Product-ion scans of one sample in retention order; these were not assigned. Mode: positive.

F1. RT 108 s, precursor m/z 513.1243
m/z | INTENSITY %
58.9823 | 3
231.0278 | 6
237.0284 | 6
255.0389 | 7
291.0385 | 4
321.0492 | 6
333.0583 | 5
351.0702 | 23
381.0693 | 13
393.0790 | 6
399.0805 | 9
458.7186 | 3
496.0963 | 25
513.1235 | 100

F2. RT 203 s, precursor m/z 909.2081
m/z | INTENSITY %
71.0501 | 6
116.1310 | 5
139.0392 | 10
153.0181 | 34
245.0442 | 5
263.0555 | 12
275.0555 | 14
287.0545 | 100
287.0840 | 8
299.0539 | 27
337.2632 | 9
337.2984 | 10
425.0889 | 13
433.1121 | 6

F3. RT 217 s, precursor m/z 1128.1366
m/z | INTENSITY %
81.0341 | 10
109.0286 | 13
221.0076 | 15
239.0173 | 7
273.0020 | 4
275.0182 | 6
277.0338 | 100
303.0128 | 47
429.0448 | 4
449.0338 | 21
477.0291 | 44
495.0390 | 12
621.0718 | 9
941.0864 | 58

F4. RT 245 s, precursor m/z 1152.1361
m/z | INTENSITY %
81.0339 | 6
261.0385 | 12
287.0172 | 5
319.0092 | 5
351.0329 | 12
368.3152 | 4
427.0287 | 46
434.9978 | 5
445.0380 | 13
453.0086 | 100
471.0190 | 50
477.0666 | 7
933.0612 | 57
965.0848 | 34

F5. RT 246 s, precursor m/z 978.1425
m/z | INTENSITY %
153.0182 | 25
221.0079 | 100
517.0616 | 28

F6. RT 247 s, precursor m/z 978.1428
m/z | INTENSITY %
153.0182 | 24
193.1315 | 3
208.1558 | 3
219.9927 | 3
220.9854 | 5
221.0076 | 100
517.0618 | 36
885.6916 | 4

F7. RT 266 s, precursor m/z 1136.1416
m/z | INTENSITY %
81.0340 | 3
153.0181 | 100
277.0341 | 12
303.0129 | 38
319.0083 | 3
333.0229 | 4
351.0331 | 13
628.4228 | 3
747.2040 | 5
797.0753 | 11
949.0932 | 17

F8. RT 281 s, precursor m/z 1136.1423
m/z | INTENSITY %
153.0180 | 100
277.0332 | 29
303.0126 | 40
333.0232 | 8
337.3766 | 11
337.4110 | 6
351.0338 | 29
382.0102 | 5
407.1555 | 5
429.0471 | 12
455.0215 | 32
477.0682 | 10
797.0904 | 12
949.0946 | 28

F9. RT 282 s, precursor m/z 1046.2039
m/z | INTENSITY %
81.0341 | 8
109.0286 | 9
221.0070 | 15
275.0176 | 13
277.0341 | 100
277.0688 | 8
293.0285 | 11
303.0132 | 55
321.0237 | 16
339.0363 | 8
395.0952 | 6
447.0548 | 6
841.1405 | 7
859.1541 | 32

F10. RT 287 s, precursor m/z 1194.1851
m/z | INTENSITY %
109.0288 | 6
235.0243 | 5
261.0387 | 11
287.0190 | 5
319.0078 | 12
393.0805 | 13
427.0292 | 49
445.0384 | 12
453.0081 | 100
471.0187 | 59
519.1116 | 6
915.0497 | 5
933.0602 | 67
1007.1342 | 14

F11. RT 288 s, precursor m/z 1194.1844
m/z | INTENSITY %
109.0287 | 5
235.0241 | 4
261.0392 | 15
319.0088 | 8
393.0813 | 14
427.0290 | 51
445.0391 | 14
453.0081 | 100
471.0188 | 65
519.1138 | 7
597.0509 | 4
915.0502 | 4
933.0613 | 86
1007.1353 | 17

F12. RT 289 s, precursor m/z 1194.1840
m/z | INTENSITY %
109.0287 | 5
127.0390 | 5
261.0392 | 10
319.0080 | 14
393.0798 | 14
427.0294 | 44
434.9976 | 4
445.0401 | 17
453.0082 | 100
471.0188 | 68
915.0473 | 5
933.0618 | 88
989.1296 | 4
1007.1253 | 11

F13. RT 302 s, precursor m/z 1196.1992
m/z | INTENSITY %
109.0286 | 7
221.0076 | 14
261.0391 | 21
275.0185 | 14
303.0132 | 6
321.0226 | 9
395.0967 | 7
427.0291 | 67
445.0400 | 22
453.0082 | 100
471.0188 | 69
597.0510 | 7
935.0782 | 50
1009.1495 | 40

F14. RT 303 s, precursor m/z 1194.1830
m/z | INTENSITY %
109.0286 | 6
235.0235 | 5
261.0390 | 15
287.0182 | 5
319.0079 | 8
393.0810 | 19
427.0290 | 51
445.0398 | 14
453.0082 | 100
471.0188 | 66
519.1121 | 8
597.0499 | 5
933.0610 | 48
1007.1346 | 27

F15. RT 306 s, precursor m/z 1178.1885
m/z | INTENSITY %
109.0286 | 4
153.0180 | 100
277.0341 | 12
303.0128 | 36
319.0056 | 4
393.0818 | 11
455.0208 | 4
519.1073 | 5
745.7655 | 5
839.1239 | 9
991.1386 | 20

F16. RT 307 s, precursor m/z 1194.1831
m/z | INTENSITY %
109.0286 | 6
235.0235 | 7
261.0395 | 15
291.0133 | 6
319.0079 | 7
393.0787 | 12
427.0284 | 45
445.0417 | 15
453.0080 | 100
471.0187 | 58
519.1136 | 8
597.0515 | 5
933.0652 | 20
1007.1336 | 65

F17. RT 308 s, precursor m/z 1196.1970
m/z | INTENSITY %
109.0284 | 8
221.0080 | 12
261.0390 | 17
275.0182 | 9
277.0342 | 10
277.0704 | 8
303.0140 | 9
321.0235 | 11
339.0347 | 8
427.0291 | 48
445.0392 | 14
453.0082 | 100
471.0189 | 60
1009.1484 | 71

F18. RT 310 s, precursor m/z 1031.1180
m/z | INTENSITY %
277.0341 | 19
278.0373 | 10
279.0394 | 6
303.0132 | 11
304.0176 | 7
305.0184 | 4
324.9948 | 4
469.0376 | 7
559.1037 | 10
787.0390 | 9
843.1429 | 6
844.1537 | 17
861.1104 | 100
1031.1326 | 6

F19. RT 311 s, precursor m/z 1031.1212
m/z | INTENSITY %
277.0335 | 8
278.0379 | 4
303.0128 | 6
324.9961 | 5
469.0369 | 7
485.0280 | 4
559.1039 | 9
759.0388 | 5
787.0376 | 23
844.1517 | 8
861.1104 | 100
1031.1311 | 14

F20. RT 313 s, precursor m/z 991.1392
m/z | INTENSITY %
81.0340 | 3
109.0287 | 4
153.0180 | 100
277.0339 | 10
303.0128 | 30
319.0095 | 3
393.0805 | 7

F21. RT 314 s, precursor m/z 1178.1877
m/z | INTENSITY %
109.0289 | 5
153.0181 | 100
235.0238 | 4
277.0339 | 20
303.0127 | 49
319.0075 | 5
393.0813 | 21
429.0462 | 3
445.0391 | 3
473.0364 | 3
519.1119 | 4
839.1290 | 19
991.1414 | 18

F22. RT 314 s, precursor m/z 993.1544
m/z | INTENSITY %
81.0339 | 5
109.0286 | 4
153.0181 | 100
154.0216 | 5
221.0074 | 4
277.0338 | 15
277.0694 | 4
303.0133 | 26
321.0240 | 5

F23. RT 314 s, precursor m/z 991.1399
m/z | INTENSITY %
153.0181 | 100
235.0233 | 4
273.0021 | 3
275.0172 | 3
277.0336 | 24
291.0134 | 6
303.0131 | 61
319.0086 | 8
375.0712 | 3
393.0815 | 22
519.1127 | 8
839.1284 | 21
991.1406 | 20

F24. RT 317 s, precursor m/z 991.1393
m/z | INTENSITY %
81.0340 | 6
109.0286 | 5
153.0181 | 100
235.0233 | 5
277.0339 | 21
303.0131 | 32
319.0089 | 5
393.0818 | 12
455.0230 | 8
519.1100 | 3
839.1210 | 5

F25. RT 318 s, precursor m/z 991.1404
m/z | INTENSITY %
81.0338 | 4
109.0285 | 8
153.0181 | 100
235.0234 | 6
277.0339 | 25
303.0128 | 48
319.0080 | 6
393.0810 | 11
455.0277 | 4
456.2085 | 3
519.1135 | 4
745.8193 | 3
746.8391 | 4
839.1249 | 5

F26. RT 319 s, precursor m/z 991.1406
m/z | INTENSITY %
81.0339 | 8
109.0283 | 4
153.0181 | 100
219.0282 | 6
235.0237 | 4
247.0227 | 4
263.0182 | 4
277.0339 | 26
291.0116 | 5
303.0129 | 36
319.0078 | 5
393.0799 | 9
455.0252 | 5
884.5248 | 3

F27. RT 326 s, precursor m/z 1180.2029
m/z | INTENSITY %
109.0287 | 11
153.0181 | 100
221.0078 | 16
275.0178 | 9
277.0339 | 71
277.0703 | 13
293.0284 | 8
303.0129 | 69
321.0237 | 20
339.0343 | 7
429.0444 | 14
455.0215 | 13
841.1449 | 37
993.1536 | 22

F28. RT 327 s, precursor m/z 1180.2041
m/z | INTENSITY %
109.0286 | 13
153.0181 | 100
221.0078 | 20
275.0187 | 10
277.0341 | 76
277.0694 | 11
293.0289 | 7
303.0131 | 70
321.0233 | 26
339.0342 | 11
429.0445 | 13
455.0238 | 20
841.1443 | 52
993.1539 | 27

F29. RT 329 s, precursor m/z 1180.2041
m/z | INTENSITY %
109.0287 | 14
153.0180 | 97
221.0070 | 20
275.0186 | 14
277.0340 | 100
277.0664 | 9
293.0303 | 12
303.0133 | 66
321.0230 | 27
339.0345 | 8
429.0458 | 14
455.0247 | 18
841.1428 | 54
993.1537 | 37

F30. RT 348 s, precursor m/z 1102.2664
m/z | INTENSITY %
81.0341 | 10
109.0286 | 20
221.0075 | 41
247.0245 | 8
275.0189 | 30
277.0357 | 12
277.0709 | 15
293.0294 | 15
303.0132 | 13
321.0231 | 35
339.0333 | 11
395.0982 | 21
841.1379 | 17
915.2194 | 100

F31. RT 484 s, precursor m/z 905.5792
m/z | INTENSITY %
135.0185 | 3
165.9129 | 4
277.9114 | 4
337.3232 | 4
356.3188 | 4
464.5489 | 5
567.2589 | 49
589.6232 | 4
595.2421 | 5
626.2712 | 42
627.2804 | 100
905.5765 | 81

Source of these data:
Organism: Boswellia sacra
MS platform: Orbitrap Fusion
Study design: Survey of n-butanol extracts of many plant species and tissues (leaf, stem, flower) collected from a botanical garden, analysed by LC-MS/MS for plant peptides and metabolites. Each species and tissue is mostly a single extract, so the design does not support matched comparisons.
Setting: botanical garden, adult live plants
Material: flower
Title: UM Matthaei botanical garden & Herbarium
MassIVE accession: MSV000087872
